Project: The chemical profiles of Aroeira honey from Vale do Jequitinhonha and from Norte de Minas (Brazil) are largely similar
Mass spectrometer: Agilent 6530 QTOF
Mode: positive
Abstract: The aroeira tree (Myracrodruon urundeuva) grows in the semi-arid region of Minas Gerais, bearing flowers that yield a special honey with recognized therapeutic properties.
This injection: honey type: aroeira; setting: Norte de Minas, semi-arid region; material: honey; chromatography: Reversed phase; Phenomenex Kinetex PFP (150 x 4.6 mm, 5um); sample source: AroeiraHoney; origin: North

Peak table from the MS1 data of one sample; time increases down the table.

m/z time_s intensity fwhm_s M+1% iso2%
216.976 676 1.2e3 23 - -
371.164 677 3.0e3 7 - -
231.147 677 2.5e3 4 - -
133.047 677 9.7e2 4 - -
118.063 677 2.1e3 5 - -
135.042 677 2.0e3 7 - -
135.114 677 1.8e3 12 - -
118.915 678 2.3e3 26 - -
144.042 678 2.2e3 6 - -
245.077 678 1.7e3 9 - -
213.135 678 1.6e3 4 - -
199.999 678 1.3e3 3 - -
391.226 678 1.2e3 10 - -
177.087 678 1.0e3 4 - -
128.948 678 2.2e3 33 - -
198.125 678 1.5e3 15 - -
247.088 678 1.1e3 9 - -
109.099 679 3.8e3 6 - -
116.929 679 1.4e3 11 - -
127.069 679 1.3e3 5 - -
110.102 679 1.0e3 4 - -
313.168 679 1.0e3 8 - -
239.122 679 2.5e3 6 - -
253.101 679 1.8e3 7 - -
182.187 679 1.0e3 6 - -
373.176 680 1.8e3 9 - -
112.954 680 1.6e3 34 - -
195.098 680 1.6e3 5 - -
186.147 680 1.2e3 27 - -
159.080 680 1.2e3 24 - -
136.075 680 1.0e3 7 - -
158.992 680 9.7e2 6 - -
254.077 681 2.3e3 4 - -
232.131 681 2.2e3 16 - -
211.127 681 2.0e3 5 - -
135.040 681 1.7e3 4 - -
265.020 681 1.7e3 15 - -
273.101 681 1.7e3 4 - -
133.061 681 1.4e3 7 - -
150.123 681 1.1e3 8 - -
186.086 681 1.1e3 4 - -
277.065 681 1.1e3 11 - -
299.103 681 1.1e3 6 - -
167.103 681 1.0e3 11 - -
267.116 681 4.1e3 6 - -
446.168 681 1.8e3 8 41 -
277.071 681 1.2e3 3 - -
141.956 681 1.2e3 21 - -
352.093 681 1.0e3 9 - -
249.107 681 9.6e2 6 - -
181.119 682 1.1e3 6 - -
271.149 682 2.0e3 8 30 -
300.084 682 1.9e3 4 - -
449.789 682 1.7e3 22 - -
141.091 682 1.5e3 4 - -
139.109 682 1.3e3 6 - -
341.266 682 1.2e3 3 - -
327.130 682 1.1e3 5 - -
136.112 682 9.6e2 7 - -
141.088 683 1.3e3 6 - -
179.142 683 1.3e3 4 - -
109.073 683 1.2e3 7 - -
115.957 683 1.1e3 4 - -
112.004 683 1.0e3 11 - -
417.204 683 1.0e3 5 - -
239.086 683 1.4e3 13 - -
279.156 683 1.3e3 15 - -
289.124 683 1.1e3 18 - -
151.072 683 1.1e3 14 - -
179.068 683 1.0e3 20 - -
227.127 683 9.9e2 4 - -
261.127 683 9.7e2 5 - -
349.097 684 4.1e3 61 29 -
362.189 684 3.1e3 5 63 -
239.121 684 2.1e3 4 - -
201.121 684 1.9e3 18 - -
370.174 684 1.5e3 4 - -
111.088 684 1.3e3 24 - -
388.193 684 1.2e3 4 - -
467.184 684 9.9e2 6 - -
414.266 684 2.6e3 39 - -
365.102 684 1.8e3 16 - -
363.114 684 1.5e3 3 - -
701.389 684 1.5e3 5 - -
311.143 684 1.3e3 4 - -
211.062 685 2.3e3 5 - -
315.150 685 1.8e3 3 - -
430.115 685 1.0e3 4 - -
161.091 685 1.0e3 11 - -
108.053 685 3.1e3 5 - -
521.165 685 2.7e3 4 40 -
178.996 685 2.5e3 5 - -
277.097 685 1.6e3 8 - -
303.143 685 1.5e3 10 - -
320.113 685 1.4e3 4 - -
398.115 685 1.4e3 4 - -
352.098 685 1.4e3 6 - -
287.013 685 1.3e3 5 - -
384.190 685 1.2e3 9 - -
243.058 685 1.1e3 4 - -
